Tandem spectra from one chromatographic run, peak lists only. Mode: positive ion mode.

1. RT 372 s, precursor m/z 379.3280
105.0437 | 35
107.0589 | 32
131.0616 | 30
145.0782 | 59
147.0940 | 26
149.1089 | 31
157.0788 | 30
159.0946 | 100
173.1129 | 25
199.1308 | 30

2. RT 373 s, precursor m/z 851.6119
115.0859 | 1
173.1329 | 1
851.6117 | 100

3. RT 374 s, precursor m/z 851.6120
115.0856 | 1
173.1330 | 2
174.1366 | 1
851.6116 | 100

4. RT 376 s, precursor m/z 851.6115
115.0859 | 1
173.1328 | 1
322.1178 | 1
463.2779 | 1
848.4673 | 1
848.7380 | 2
849.4627 | 1
849.5969 | 1
849.7411 | 1
851.6115 | 100

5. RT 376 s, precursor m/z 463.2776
131.0234 | 1
177.0355 | 1
355.2152 | 36
356.2184 | 8
357.2224 | 1
373.2288 | 2
463.2775 | 100

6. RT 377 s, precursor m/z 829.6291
115.0851 | 31
117.0663 | 22
118.0392 | 22
173.1313 | 44
178.0656 | 100
184.0546 | 35
322.1180 | 79
323.1252 | 25
345.1436 | 22
451.3142 | 39

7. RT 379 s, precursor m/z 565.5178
95.0572 | 40
97.0744 | 27
109.0740 | 35
121.0759 | 41
135.0936 | 40
247.2269 | 71
265.2380 | 100
266.2423 | 30
372.3183 | 78
373.3217 | 38

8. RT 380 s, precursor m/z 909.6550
115.0858 | 1
173.1330 | 2
174.1364 | 1
906.7025 | 1
909.6547 | 100

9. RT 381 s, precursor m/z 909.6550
115.0854 | 1
173.1330 | 2
174.1368 | 1
906.7039 | 1
909.6550 | 100

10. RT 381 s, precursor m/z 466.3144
115.0856 | 1
117.0653 | 1
173.1328 | 2
466.3135 | 100

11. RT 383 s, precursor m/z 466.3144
115.0854 | 1
173.1330 | 2
466.3139 | 100

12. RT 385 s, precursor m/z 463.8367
115.0854 | 71
173.1349 | 100
251.1621 | 41
287.1484 | 36
300.1465 | 37
326.1716 | 43
389.2380 | 50
447.2855 | 35
461.3119 | 45
462.2758 | 37

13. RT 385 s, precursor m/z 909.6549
115.0851 | 1
173.1320 | 1
174.1357 | 1
404.1316 | 1
495.3083 | 1
906.4743 | 1
907.4810 | 1
907.6395 | 2
909.6542 | 100

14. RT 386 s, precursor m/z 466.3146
109.0754 | 3
144.0599 | 3
161.0733 | 3
162.0722 | 3
174.0671 | 3
451.3132 | 4
463.3162 | 7
464.3072 | 8
464.3595 | 3
466.3135 | 100

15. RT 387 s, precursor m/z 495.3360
115.0857 | 1
173.1331 | 3
188.0883 | 1
236.1340 | 2
275.1418 | 1
337.2639 | 1
371.2339 | 1
429.2808 | 1
480.3675 | 1
495.3364 | 100

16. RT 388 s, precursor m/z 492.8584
115.0856 | 46
117.0654 | 21
158.0760 | 15
173.1335 | 100
231.1777 | 18
275.1394 | 16
311.2078 | 14
337.2651 | 19
369.2514 | 16
429.2742 | 19

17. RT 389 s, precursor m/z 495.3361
115.0857 | 1
117.0660 | 1
173.1331 | 3
495.3359 | 100

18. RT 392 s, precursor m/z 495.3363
115.0857 | 1
117.0658 | 1
173.1331 | 2
495.3358 | 100

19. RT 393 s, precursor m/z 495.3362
115.0857 | 2
173.1328 | 3
188.0884 | 1
231.1796 | 1
236.1327 | 2
275.1398 | 1
337.2653 | 1
451.3122 | 3
452.3165 | 1
495.3357 | 100

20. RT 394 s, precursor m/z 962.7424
101.0684 | 7
115.0853 | 55
117.0647 | 20
173.1327 | 100
174.1367 | 11
175.1109 | 9
231.1800 | 20
233.1584 | 11
289.2234 | 7
962.7428 | 27

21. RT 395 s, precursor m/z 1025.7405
115.0858 | 2
116.0899 | 1
117.0647 | 1
173.1338 | 3
174.1370 | 1
175.1126 | 1
231.1777 | 1
1021.7822 | 1
1022.7878 | 2
1025.7396 | 100

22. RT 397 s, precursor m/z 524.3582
115.0856 | 2
117.0648 | 1
173.1330 | 4
174.1357 | 1
231.1786 | 1
371.2310 | 1
429.2754 | 1
524.3579 | 100

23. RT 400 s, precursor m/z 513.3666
81.0006 | 11
115.0855 | 50
117.0649 | 28
173.1330 | 100
231.1781 | 14
311.2092 | 12
369.2522 | 15
371.2315 | 15
429.2790 | 15
487.3209 | 10

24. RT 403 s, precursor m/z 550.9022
101.0690 | 10
115.0856 | 56
117.0654 | 27
173.1336 | 100
174.1372 | 9
185.1137 | 12
231.1798 | 33
233.1577 | 13
371.2359 | 15
429.2789 | 13

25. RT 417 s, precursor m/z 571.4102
115.0855 | 53
117.0647 | 25
173.1331 | 100
174.1368 | 13
175.1133 | 10
231.1795 | 18
311.2086 | 10
369.2517 | 9
371.2320 | 13
429.2773 | 14

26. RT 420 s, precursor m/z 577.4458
115.0857 | 60
117.0655 | 20
173.1335 | 100
174.1359 | 11
185.1142 | 9
188.0876 | 11
231.1796 | 17
371.2339 | 9
429.2752 | 12
487.3237 | 10

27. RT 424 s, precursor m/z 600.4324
115.0856 | 53
117.0648 | 25
173.1332 | 100
174.1365 | 11
175.1128 | 9
231.1792 | 21
233.1585 | 9
369.2525 | 10
371.2319 | 13
429.2763 | 14

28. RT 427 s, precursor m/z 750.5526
496.3222 | 1
750.5525 | 100

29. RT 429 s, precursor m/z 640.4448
115.0857 | 3
117.0646 | 1
173.1332 | 5
174.1365 | 1
185.1150 | 1
214.1373 | 1
231.1789 | 2
371.2319 | 1
429.2760 | 1
640.4445 | 100

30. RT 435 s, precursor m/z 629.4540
81.0010 | 9
115.0856 | 53
117.0646 | 22
173.1329 | 100
174.1367 | 13
175.1122 | 9
231.1789 | 24
233.1588 | 9
371.2321 | 11
429.2763 | 14

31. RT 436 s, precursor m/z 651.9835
115.0851 | 13
117.0650 | 12
173.1335 | 28
175.1120 | 8
233.1608 | 5
648.4314 | 54
648.9332 | 100
649.4344 | 59
649.9349 | 26
650.4359 | 9

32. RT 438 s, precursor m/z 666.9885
115.0856 | 42
117.0649 | 20
173.1332 | 100
174.1375 | 10
175.1116 | 9
185.1143 | 16
214.1380 | 16
231.1795 | 27
243.1610 | 10
429.2763 | 10

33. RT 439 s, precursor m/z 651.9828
115.0848 | 63
117.0649 | 51
173.1324 | 88
175.1112 | 30
231.1822 | 36
233.1590 | 43
648.4312 | 53
648.9323 | 100
649.4313 | 52
649.9379 | 19

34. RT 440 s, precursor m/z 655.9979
81.0008 | 11
115.0857 | 54
117.0648 | 24
173.1330 | 100
174.1367 | 11
175.1124 | 10
231.1791 | 29
233.1591 | 12
371.2328 | 12
429.2771 | 12

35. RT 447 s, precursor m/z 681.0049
115.0854 | 19
117.0651 | 13
173.1342 | 30
175.1127 | 15
231.1803 | 6
677.4544 | 57
677.9548 | 100
678.4576 | 48
678.9580 | 19
679.4622 | 6

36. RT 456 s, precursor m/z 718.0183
115.0853 | 59
117.0656 | 22
173.1336 | 100
174.1361 | 14
175.1122 | 14
185.1142 | 10
214.1379 | 11
231.1795 | 24
233.1593 | 12
429.2756 | 10

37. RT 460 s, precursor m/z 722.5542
115.0856 | 49
117.0649 | 19
173.1330 | 100
174.1363 | 10
175.1123 | 9
185.1142 | 21
214.1375 | 21
231.1797 | 31
233.1591 | 11
289.2252 | 11

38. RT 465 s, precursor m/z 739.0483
115.0857 | 5
117.0658 | 4
173.1331 | 14
175.1125 | 2
231.1792 | 3
735.4975 | 67
735.9987 | 100
736.4990 | 52
737.0005 | 24
737.5005 | 10

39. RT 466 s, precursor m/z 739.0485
115.0852 | 6
117.0655 | 4
173.1331 | 16
175.1113 | 3
231.1782 | 4
735.4958 | 80
735.9994 | 100
736.4988 | 57
737.0008 | 28
737.5030 | 10

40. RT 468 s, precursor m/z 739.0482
115.0848 | 11
117.0637 | 7
173.1336 | 27
175.1117 | 8
231.1781 | 7
735.4952 | 67
735.9980 | 100
736.4990 | 62
737.0024 | 29
737.4979 | 13

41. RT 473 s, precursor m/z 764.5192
115.0852 | 7
117.0647 | 4
173.1333 | 13
175.1120 | 2
214.1357 | 1
231.1791 | 5
233.1578 | 1
289.2249 | 2
762.5761 | 2
764.5180 | 100

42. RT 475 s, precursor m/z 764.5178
115.0854 | 6
117.0647 | 5
173.1334 | 13
174.1371 | 1
175.1125 | 2
231.1792 | 4
233.1591 | 2
289.2238 | 2
762.5805 | 2
764.5176 | 100

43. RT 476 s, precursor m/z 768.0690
115.0863 | 7
117.0659 | 4
173.1335 | 13
231.1788 | 4
764.5173 | 77
765.0195 | 100
765.5201 | 58
766.0214 | 25
766.5206 | 8
768.0697 | 3

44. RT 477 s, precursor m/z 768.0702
115.0861 | 5
117.0654 | 3
173.1324 | 11
231.1788 | 3
764.5191 | 77
765.0207 | 100
765.5203 | 55
766.0231 | 23
766.5255 | 10
768.0679 | 3

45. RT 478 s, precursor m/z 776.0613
115.0855 | 47
117.0649 | 23
173.1333 | 100
174.1350 | 12
175.1140 | 15
185.1145 | 17
214.1379 | 15
231.1805 | 28
243.1610 | 10
429.2777 | 10

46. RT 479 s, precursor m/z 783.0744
115.0854 | 53
117.0650 | 18
173.1326 | 100
174.1368 | 16
175.1128 | 14
185.1150 | 30
214.1380 | 34
231.1792 | 40
233.1578 | 14
756.5299 | 15

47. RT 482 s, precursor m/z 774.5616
115.0857 | 40
117.0649 | 19
173.1329 | 100
174.1364 | 16
175.1121 | 11
185.1140 | 18
231.1800 | 25
233.1581 | 10
289.2225 | 8
429.2749 | 8

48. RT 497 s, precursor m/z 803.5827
115.0854 | 44
117.0649 | 14
173.1336 | 100
175.1135 | 15
185.1152 | 14
214.1392 | 13
231.1794 | 26
233.1615 | 18
289.2275 | 7
429.2757 | 10

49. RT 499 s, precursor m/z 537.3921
176.0452 | 3
184.9549 | 2
200.9545 | 2
256.2485 | 2
281.2846 | 2
282.2657 | 11
299.2947 | 3
300.3004 | 2
535.3179 | 2
537.3928 | 100

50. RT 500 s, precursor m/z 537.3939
133.9992 | 2
175.0178 | 2
184.9593 | 3
200.9553 | 2
281.2871 | 2
282.2676 | 3
283.2666 | 2
311.2847 | 3
535.2800 | 2
537.3930 | 100

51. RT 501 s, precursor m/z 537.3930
158.9408 | 3
162.0298 | 3
164.9097 | 3
176.0446 | 3
200.9556 | 3
256.2506 | 4
281.2818 | 7
282.2668 | 11
369.1979 | 3
537.3917 | 100

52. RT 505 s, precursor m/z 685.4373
683.4320 | 1
685.4369 | 100

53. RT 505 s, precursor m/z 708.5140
439.1987 | 15
495.2620 | 79
496.2656 | 25
551.3268 | 100
552.3296 | 35
607.3903 | 97
608.3940 | 48
609.3950 | 10
663.4540 | 72
664.4593 | 45

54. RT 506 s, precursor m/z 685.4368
683.4351 | 1
685.4368 | 100

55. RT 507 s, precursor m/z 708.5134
439.1981 | 18
495.2622 | 82
496.2657 | 29
551.3257 | 100
552.3302 | 40
607.3897 | 90
608.3931 | 42
663.4541 | 73
664.4584 | 41
665.4594 | 10

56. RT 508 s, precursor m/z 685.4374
683.4399 | 1
685.4373 | 100

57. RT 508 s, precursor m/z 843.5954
115.0854 | 5
173.1338 | 12
178.9725 | 2
185.1148 | 5
214.1378 | 4
231.1790 | 4
233.1593 | 2
841.1133 | 2
841.6124 | 2
843.5961 | 100

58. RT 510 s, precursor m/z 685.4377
685.4373 | 100

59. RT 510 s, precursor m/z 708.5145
439.1982 | 16
495.2623 | 83
496.2649 | 30
551.3268 | 99
552.3305 | 42
607.3906 | 100
608.3938 | 46
609.3953 | 12
663.4537 | 80
664.4578 | 42

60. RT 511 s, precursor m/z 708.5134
439.1978 | 16
495.2617 | 87
496.2653 | 31
551.3267 | 100
552.3297 | 41
553.3325 | 10
607.3902 | 91
608.3936 | 42
663.4541 | 68
664.4563 | 38

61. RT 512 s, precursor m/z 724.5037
495.2628 | 9
551.3264 | 11
552.3292 | 4
607.3896 | 10
608.3951 | 4
663.4532 | 6
664.4567 | 3
685.4366 | 100
686.4406 | 41
687.4423 | 6

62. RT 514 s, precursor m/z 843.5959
115.0856 | 6
117.0646 | 2
173.1328 | 12
185.1151 | 3
214.1374 | 3
231.1788 | 3
243.1604 | 2
841.1198 | 2
841.6182 | 2
843.5950 | 100

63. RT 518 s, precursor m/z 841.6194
115.0856 | 51
117.0649 | 21
173.1336 | 100
185.1146 | 24
214.1382 | 33
231.1785 | 28
243.1608 | 16
272.1828 | 15
289.2252 | 14
841.6186 | 21

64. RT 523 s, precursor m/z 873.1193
115.0853 | 7
173.1329 | 14
185.1141 | 5
214.1371 | 5
231.1819 | 4
243.1587 | 4
272.1829 | 3
559.5125 | 3
870.6390 | 5
873.1188 | 100

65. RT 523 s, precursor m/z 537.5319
184.9591 | 2
281.2817 | 15
282.2666 | 100
283.2690 | 25
299.2944 | 21
300.2948 | 6
537.5292 | 3

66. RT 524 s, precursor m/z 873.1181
115.0844 | 4
173.1327 | 12
185.1144 | 6
214.1390 | 6
231.1790 | 5
243.1625 | 3
272.1837 | 2
870.1362 | 2
871.1439 | 2
873.1190 | 100

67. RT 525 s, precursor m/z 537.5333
281.2818 | 16
282.2660 | 100
283.2700 | 20
299.2930 | 19
300.2994 | 4
537.5363 | 3

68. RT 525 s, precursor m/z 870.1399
115.0854 | 35
117.0637 | 15
173.1330 | 100
185.1135 | 17
214.1377 | 26
231.1790 | 35
243.1611 | 17
272.1842 | 14
289.2263 | 14
641.5116 | 17

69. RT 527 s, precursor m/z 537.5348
176.0436 | 6
184.9579 | 5
200.9577 | 5
218.0578 | 3
281.2804 | 11
282.2664 | 100
283.2711 | 19
284.2812 | 5
299.2947 | 26
537.5409 | 4

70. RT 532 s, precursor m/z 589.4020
117.0648 | 3
173.1318 | 3
353.1441 | 2
459.3220 | 3
586.5318 | 3
587.4103 | 4
587.4742 | 5
587.5475 | 100
587.6267 | 2
589.4030 | 96

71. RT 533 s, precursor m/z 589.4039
173.1324 | 5
241.0150 | 2
459.3207 | 6
586.5379 | 3
587.3634 | 2
587.4027 | 3
587.4788 | 2
587.5472 | 100
589.4032 | 85

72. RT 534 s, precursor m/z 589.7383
173.1331 | 5
174.9791 | 2
176.0453 | 4
205.0557 | 2
231.1780 | 4
459.3236 | 4
587.4122 | 2
587.5468 | 100
589.7406 | 57

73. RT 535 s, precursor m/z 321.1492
134.0723 | 12
144.0577 | 33
162.0698 | 13
172.0548 | 100
173.0587 | 10
184.9605 | 18
275.1418 | 9
277.1195 | 8
319.1619 | 7
321.1479 | 32

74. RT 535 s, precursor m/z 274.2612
93.0421 | 5
102.0603 | 4
106.0571 | 5
117.0431 | 5
155.0721 | 5
184.9602 | 12
191.0667 | 8
254.2241 | 5
256.2485 | 21
274.2602 | 100

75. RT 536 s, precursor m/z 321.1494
144.0567 | 28
162.0697 | 11
172.0551 | 100
173.0594 | 13
184.9622 | 11
249.1258 | 9
275.1422 | 10
293.1557 | 10
319.1729 | 6
321.1496 | 36

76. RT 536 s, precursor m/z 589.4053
115.0844 | 2
162.0283 | 3
174.9789 | 2
184.9643 | 3
241.0089 | 3
459.3186 | 3
587.2906 | 2
587.4661 | 2
587.5498 | 100
589.4030 | 62

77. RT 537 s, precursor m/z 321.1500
134.0725 | 14
144.0579 | 26
162.0711 | 8
172.0546 | 100
184.9601 | 19
275.1453 | 7
291.1051 | 7
306.1291 | 7
319.1597 | 7
321.1498 | 28

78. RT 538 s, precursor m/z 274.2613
88.0469 | 9
105.0444 | 9
106.0590 | 8
117.0428 | 10
158.0779 | 7
184.9592 | 11
205.0520 | 8
254.2371 | 11
256.2458 | 15
274.2606 | 100

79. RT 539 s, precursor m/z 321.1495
134.0739 | 10
144.0578 | 18
162.0699 | 13
172.0554 | 100
184.9602 | 16
249.1227 | 12
293.1557 | 7
306.1227 | 6
319.1549 | 8
321.1479 | 37

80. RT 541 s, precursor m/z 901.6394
115.0851 | 10
117.0647 | 4
173.1333 | 12
185.1160 | 8
214.1386 | 7
231.1821 | 4
717.4486 | 4
899.1642 | 3
899.6637 | 4
901.6384 | 100

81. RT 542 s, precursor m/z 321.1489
134.0732 | 14
144.0586 | 38
158.0379 | 8
162.0714 | 12
172.0552 | 100
173.0580 | 15
249.1246 | 9
277.1181 | 8
319.1415 | 9
321.1477 | 51

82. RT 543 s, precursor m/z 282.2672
95.0571 | 47
137.1054 | 20
152.0339 | 38
212.2190 | 14
213.9873 | 16
240.2538 | 100
241.2517 | 21
269.0973 | 30
270.1040 | 78
282.2649 | 32

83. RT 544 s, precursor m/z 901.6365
115.0859 | 8
173.1346 | 12
185.1142 | 4
214.1386 | 3
231.1800 | 5
243.1618 | 3
429.2737 | 2
899.1586 | 4
899.6559 | 2
901.6371 | 100

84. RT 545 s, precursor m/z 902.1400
115.0867 | 6
117.0647 | 3
173.1339 | 12
185.1132 | 7
214.1353 | 4
231.1786 | 4
243.1581 | 4
899.1664 | 3
899.6437 | 3
902.1378 | 100

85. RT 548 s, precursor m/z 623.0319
393.9677 | 11
413.9728 | 9
415.9639 | 13
455.9845 | 19
475.9897 | 21
477.9872 | 27
540.0027 | 93
541.0054 | 9
558.0123 | 25
623.0328 | 100

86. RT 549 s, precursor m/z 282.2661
81.0378 | 11
95.0575 | 13
109.0732 | 10
137.1077 | 13
152.0341 | 89
153.0395 | 17
240.2516 | 100
241.2560 | 21
270.0978 | 29
282.2647 | 42

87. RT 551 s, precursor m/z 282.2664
83.0546 | 10
152.0326 | 32
170.1688 | 10
184.1868 | 8
229.0714 | 8
240.2548 | 100
241.2598 | 14
269.0935 | 18
270.1031 | 25
282.2691 | 54

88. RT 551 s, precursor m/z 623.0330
331.9460 | 8
393.9632 | 20
415.9635 | 13
455.9834 | 18
475.9894 | 20
477.9856 | 37
540.0036 | 85
541.0052 | 10
558.0155 | 24
623.0312 | 100

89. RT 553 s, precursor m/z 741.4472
124.9132 | 5
142.9252 | 4
176.0441 | 2
365.0994 | 2
461.2001 | 38
462.2007 | 6
599.5016 | 4
639.5011 | 2
739.4393 | 5
741.4478 | 100

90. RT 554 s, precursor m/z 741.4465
124.9129 | 5
142.9259 | 6
263.2228 | 5
306.2687 | 5
461.1988 | 43
462.2036 | 12
599.5029 | 56
600.5074 | 19
601.5121 | 6
741.4470 | 100

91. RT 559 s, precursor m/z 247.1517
83.0304 | 7
107.0321 | 5
124.0618 | 100
125.0655 | 10
135.9493 | 3
136.9614 | 2
148.0641 | 20
165.0912 | 8

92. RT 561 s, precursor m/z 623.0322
393.9641 | 15
413.9718 | 10
415.9686 | 11
455.9814 | 15
475.9913 | 17
477.9860 | 33
540.0045 | 80
541.0046 | 8
558.0142 | 27
623.0308 | 100

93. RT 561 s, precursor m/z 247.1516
107.0322 | 6
117.9351 | 5
124.0621 | 100
125.0644 | 4
135.9470 | 11
144.0567 | 5
146.0724 | 4
148.0640 | 28
165.0923 | 6
189.0904 | 5

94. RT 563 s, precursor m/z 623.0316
331.9442 | 11
393.9639 | 18
413.9693 | 11
455.9827 | 15
475.9893 | 20
477.9846 | 27
540.0035 | 91
541.0047 | 10
558.0156 | 27
623.0325 | 100

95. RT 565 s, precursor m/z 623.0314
331.9450 | 10
393.9635 | 17
413.9726 | 13
415.9660 | 11
455.9817 | 17
475.9883 | 22
477.9847 | 36
540.0042 | 84
558.0164 | 30
623.0309 | 100

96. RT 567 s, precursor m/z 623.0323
331.9435 | 14
393.9626 | 20
413.9709 | 14
415.9653 | 14
455.9826 | 18
475.9878 | 20
477.9842 | 33
540.0027 | 100
558.0149 | 33
623.0302 | 100

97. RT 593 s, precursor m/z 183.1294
72.0487 | 21
97.9413 | 100
113.9374 | 31
116.9463 | 19
118.9168 | 13
126.9441 | 11
131.9495 | 23
136.9294 | 10
141.9350 | 7
159.9464 | 8

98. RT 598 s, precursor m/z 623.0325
351.9507 | 10
393.9639 | 23
413.9698 | 13
415.9662 | 14
455.9816 | 13
475.9887 | 19
477.9863 | 32
540.0044 | 86
558.0162 | 27
623.0316 | 100

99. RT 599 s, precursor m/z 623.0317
331.9443 | 11
393.9627 | 21
413.9698 | 14
415.9662 | 12
455.9812 | 19
475.9890 | 19
477.9850 | 34
540.0042 | 100
558.0154 | 30
623.0316 | 98

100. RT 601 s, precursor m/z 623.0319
331.9420 | 11
393.9639 | 20
413.9697 | 13
415.9667 | 13
455.9838 | 17
475.9905 | 20
477.9852 | 34
540.0042 | 90
558.0141 | 29
623.0314 | 100

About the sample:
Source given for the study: Several mushrooms species
Acquired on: impact HD
Study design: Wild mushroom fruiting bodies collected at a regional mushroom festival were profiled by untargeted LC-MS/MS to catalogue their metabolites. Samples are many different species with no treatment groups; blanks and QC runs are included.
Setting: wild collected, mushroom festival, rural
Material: mushroom fruiting body tissue
Extract: methanol
Project: Mount Pisgah Mushrooms 2019 Samples
Accession: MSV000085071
